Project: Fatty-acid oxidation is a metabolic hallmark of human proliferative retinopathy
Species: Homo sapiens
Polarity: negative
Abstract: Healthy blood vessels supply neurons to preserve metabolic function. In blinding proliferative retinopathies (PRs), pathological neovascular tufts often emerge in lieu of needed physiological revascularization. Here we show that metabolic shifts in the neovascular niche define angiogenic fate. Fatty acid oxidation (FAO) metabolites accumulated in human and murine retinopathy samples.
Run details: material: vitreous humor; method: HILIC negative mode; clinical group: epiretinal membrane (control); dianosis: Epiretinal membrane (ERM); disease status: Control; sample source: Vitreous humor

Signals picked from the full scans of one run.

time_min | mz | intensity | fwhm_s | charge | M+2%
1.01 | 169.087 | 1.8e5 | 9 | - | -
1.01 | 90.986 | 1.6e6 | 10 | - | -
1.02 | 414.255 | 2.7e5 | 5 | - | -
1.02 | 293.176 | 2.4e5 | 9 | - | -
1.02 | 267.091 | 2.3e5 | 46 | - | -
1.02 | 143.021 | 1.9e5 | 13 | - | -
1.02 | 202.055 | 1.9e5 | 29 | - | -
1.02 | 512.354 | 1.8e5 | 2 | - | -
1.02 | 297.135 | 1.7e5 | 3 | - | -
1.02 | 125.061 | 1.5e5 | 3 | - | -
1.02 | 119.017 | 1.2e6 | 15 | - | -
1.02 | 317.161 | 3.3e5 | 10 | - | -
1.02 | 195.051 | 2.7e5 | 51 | - | -
1.02 | 299.150 | 2.1e5 | 10 | - | -
1.02 | 243.124 | 1.8e5 | 6 | - | -
1.02 | 506.302 | 1.5e5 | 2 | - | -
1.02 | 583.281 | 1.4e5 | 2 | - | -
1.02 | 199.098 | 1.3e5 | 2 | - | -
1.03 | 527.345 | 1.2e6 | 5 | 1 | -
1.03 | 208.069 | 9.0e5 | 50 | - | -
1.03 | 487.306 | 8.5e5 | 5 | 1 | 34
1.03 | 142.020 | 7.9e5 | 23 | - | -
1.03 | 299.117 | 7.3e5 | 47 | - | -
1.03 | 205.054 | 3.1e5 | 50 | - | -
1.03 | 174.059 | 2.6e5 | 10 | - | -
1.03 | 432.265 | 1.9e5 | 5 | - | -
1.03 | 492.286 | 1.9e5 | 5 | - | -
1.03 | 359.172 | 1.8e5 | 9 | - | -
1.03 | 391.238 | 1.7e5 | 3 | - | -
1.03 | 87.045 | 1.7e5 | 11 | - | -
1.03 | 334.144 | 1.7e5 | 9 | - | -
1.03 | 95.050 | 1.4e5 | 8 | - | -
1.03 | 113.022 | 7.9e5 | 55 | - | -
1.03 | 113.061 | 4.6e5 | 11 | - | -
1.03 | 511.350 | 4.4e5 | 4 | - | -
1.03 | 185.082 | 4.2e5 | 10 | - | -
1.03 | 298.166 | 2.7e5 | 8 | 1 | -
1.03 | 373.187 | 2.1e5 | 8 | - | -
1.03 | 195.103 | 2.1e5 | 9 | - | -
1.03 | 459.312 | 2.0e5 | 5 | 1 | -
